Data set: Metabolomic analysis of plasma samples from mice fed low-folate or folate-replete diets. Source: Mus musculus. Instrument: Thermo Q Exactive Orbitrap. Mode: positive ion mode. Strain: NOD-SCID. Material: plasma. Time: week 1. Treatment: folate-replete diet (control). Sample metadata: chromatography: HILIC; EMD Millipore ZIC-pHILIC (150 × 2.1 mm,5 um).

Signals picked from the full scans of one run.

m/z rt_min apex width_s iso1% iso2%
304.211 2.52 1.2e5 8 - -
163.133 2.52 1.2e5 16 - -
790.573 2.52 8.8e4 14 - -
84.508 2.54 5.7e5 13 - -
496.302 2.54 2.3e5 15 - -
184.133 2.54 1.5e5 38 - -
155.070 2.54 1.2e5 9 - -
125.000 2.56 6.6e5 29 - -
89.729 2.56 2.2e5 40 - -
770.566 2.56 1.7e5 21 - -
758.637 2.56 1.5e5 19 - -
140.082 2.56 1.2e5 11 - -
447.347 2.56 1.2e5 15 - -
478.328 2.58 1.5e5 20 - -
598.317 2.58 1.5e5 13 - -
209.117 2.58 1.3e5 16 - -
89.953 2.58 1.1e5 11 - -
175.090 2.58 8.8e4 12 - -
426.357 2.60 1.0e5 14 - -
135.117 2.60 9.8e4 13 - -
344.227 2.62 6.2e5 9 - -
432.279 2.62 2.5e5 11 - -
116.016 2.62 2.0e5 14 - -
119.085 2.62 1.2e5 21 - -
74.068 2.62 1.2e5 12 - -
244.191 2.64 5.5e5 8 - -
87.175 2.64 4.1e5 11 - -
388.253 2.64 3.5e5 13 - -
152.071 2.64 3.2e5 20 - -
172.152 2.64 1.4e5 32 - -
476.306 2.64 1.3e5 8 - -
795.606 2.64 1.2e5 21 - -
240.142 2.64 1.1e5 13 - -
100.076 2.66 9.4e5 20 - -
91.054 2.66 5.1e5 32 - -
168.138 2.66 2.8e5 132 - -
304.300 2.66 2.3e5 24 - -
212.014 2.66 1.6e5 28 - -
244.227 2.66 1.4e5 38 - -
585.270 2.66 1.3e5 12 - -
204.092 2.66 9.7e4 11 - -
251.037 2.67 3.8e5 8 - -
183.113 2.67 1.7e5 22 - -
132.044 2.67 1.0e5 9 - -
76.039 2.69 8.2e5 27 - -
98.071 2.69 5.7e5 5 - -
85.064 2.69 2.0e5 8 - -
689.557 2.69 2.0e5 50 - -
103.086 2.69 1.9e5 19 - -
86.096 2.69 1.8e5 34 - -
101.071 2.69 1.7e5 34 - -
131.069 2.69 1.6e5 23 - -
73.076 2.69 1.6e5 9 - -
796.523 2.69 1.4e5 21 - -
99.055 2.69 1.3e5 17 - -
97.076 2.69 1.3e5 18 - -
137.082 2.69 1.2e5 19 - -
199.108 2.69 1.1e5 11 - -
190.108 2.69 1.1e5 6 - -
206.139 2.69 1.1e5 17 - -
132.102 2.71 8.9e5 14 - -
199.169 2.71 1.2e5 125 - -
608.465 2.71 9.4e4 8 - -
181.072 2.73 1.3e5 7 - -
785.646 2.73 1.1e5 7 - -
203.178 2.75 4.4e5 8 - -
202.167 2.75 3.5e5 5 - -
176.071 2.75 2.4e5 31 - -
87.063 2.75 2.2e5 9 - -
635.158 2.75 1.4e5 5 - -
729.589 2.75 1.2e5 26 - -
401.247 2.75 1.1e5 18 - -
98.984 2.75 9.2e4 12 - -
420.332 2.75 9.0e4 9 - -
127.039 2.77 5.4e5 11 - -
131.070 2.77 2.3e5 9 - -
84.620 2.77 2.1e5 26 - -
158.060 2.77 2.1e5 26 - -
175.148 2.77 9.7e4 9 - -
204.187 2.79 9.6e5 9 11 -
186.076 2.79 3.2e5 31 - -
90.177 2.79 2.1e5 9 - -
159.048 2.79 1.4e5 22 - -
250.988 2.79 1.1e5 9 - -
745.555 2.79 1.0e5 13 - -
174.055 2.79 8.7e4 8 - -
836.544 2.81 1.9e5 67 - -
139.087 2.81 1.6e5 20 - -
202.160 2.81 1.5e5 13 - -
211.108 2.81 1.5e5 21 - -
243.149 2.81 1.3e5 53 - -
123.080 2.81 9.5e4 22 - -
116.071 2.83 6.4e5 33 - -
181.097 2.83 3.7e5 24 - -
911.978 2.83 1.6e5 24 - -
226.107 2.83 1.0e5 55 - -
245.095 2.85 6.7e5 20 - -
85.065 2.85 4.8e5 17 - -
136.100 2.85 2.2e5 13 - -
189.148 2.85 1.7e5 11 - -
824.614 2.85 1.3e5 13 - -
366.210 2.85 1.3e5 127 - -
271.166 2.85 1.2e5 44 - -
116.034 2.85 1.2e5 5 - -
203.178 2.87 6.3e5 9 - -
205.090 2.87 3.7e5 21 - -
160.097 2.87 2.8e5 11 - -
246.187 2.87 2.8e5 17 - -
231.143 2.87 2.1e5 139 - -
123.117 2.87 1.9e5 18 - -
258.170 2.87 1.2e5 27 - -
744.587 2.87 1.0e5 9 - -
137.096 2.87 9.6e4 9 - -
252.106 2.87 9.5e4 21 - -
102.091 2.89 1.0e6 20 - -
118.086 2.89 9.8e5 124 - -
226.068 2.89 7.4e5 20 - -
202.256 2.89 6.5e5 15 - -
208.154 2.89 2.1e5 18 - -
202.213 2.89 1.8e5 17 - -
747.608 2.89 9.9e4 12 - -
204.187 2.91 8.2e5 8 - -
87.063 2.91 2.0e5 6 - -
144.102 2.91 1.2e5 23 - -
244.133 2.91 9.7e4 7 - -
236.072 2.91 9.1e4 15 - -
635.158 2.93 1.6e5 14 - -
911.477 2.93 1.6e5 32 - -
792.588 2.93 1.3e5 36 - -
794.565 2.93 1.0e5 13 - -
336.193 2.93 9.6e4 13 - -
202.107 2.95 3.9e5 12 - -
118.065 2.95 3.5e5 24 - -
207.124 2.95 3.3e5 199 - -
123.049 2.95 2.9e5 10 - -
225.069 2.95 1.8e5 13 - -
83.049 2.95 1.7e5 27 - -
155.081 2.95 1.7e5 17 - -
140.071 2.95 1.3e5 37 - -
92.732 2.95 1.3e5 10 - -
304.165 2.95 9.5e4 10 - -
812.671 2.95 9.2e4 18 - -
251.102 2.97 7.5e5 21 - -
217.107 2.97 7.0e5 40 - -
402.211 2.97 7.0e5 13 22 -
124.052 2.97 3.5e5 5 - -
173.081 2.97 3.4e5 17 - -
157.170 2.97 3.1e5 45 - -
90.177 2.97 1.7e5 21 - -
212.080 2.97 1.5e5 50 - -
155.070 2.97 1.4e5 39 - -
73.076 2.97 1.3e5 57 - -
216.123 2.97 1.2e5 23 - -
219.175 2.97 8.7e4 10 - -
127.050 2.99 9.9e5 12 - -
144.066 2.99 8.1e5 23 - -
835.073 2.99 5.3e5 23 - -
192.069 2.99 5.1e5 24 - -
206.175 2.99 4.8e5 18 - -
212.084 2.99 3.9e5 51 - -
105.033 2.99 3.2e5 15 - -
87.175 2.99 2.9e5 8 - -
164.082 2.99 2.3e5 8 - -
327.008 2.99 2.2e5 78 - -
842.735 2.99 2.0e5 20 - -
87.063 2.99 1.7e5 5 - -
146.060 2.99 1.6e5 12 - -
412.209 2.99 1.5e5 36 - -
185.117 2.99 1.4e5 21 - -
237.123 2.99 1.3e5 15 - -
174.058 2.99 1.3e5 15 - -
621.062 2.99 1.3e5 10 - -
636.164 2.99 1.2e5 21 - -
92.045 2.99 1.1e5 15 - -
214.085 2.99 1.0e5 24 - -
770.566 2.99 9.2e4 70 - -
210.899 2.99 8.8e4 13 - -
180.066 3.01 3.8e5 18 - -
297.154 3.01 2.2e5 17 - -
150.027 3.01 2.1e5 115 - -
785.647 3.01 1.6e5 13 - -
170.081 3.01 1.2e5 21 - -
283.165 3.01 1.2e5 13 - -
138.066 3.01 1.1e5 133 - -
838.557 3.01 1.0e5 17 - -
95.060 3.03 1.1e6 127 - -
235.118 3.03 4.5e5 18 - -
80.049 3.03 2.5e5 11 - -
79.041 3.03 2.1e5 8 - -
202.254 3.03 1.7e5 8 - -
191.053 3.03 1.6e5 12 - -
277.118 3.03 1.5e5 20 - -
163.133 3.03 1.5e5 74 - -
146.063 3.03 1.5e5 14 - -
91.971 3.03 1.2e5 8 - -
193.158 3.03 1.2e5 31 - -
109.076 3.03 1.2e5 83 - -
904.465 3.03 1.1e5 13 - -
818.604 3.03 8.5e4 6 - -
141.066 3.03 8.4e4 8 - -
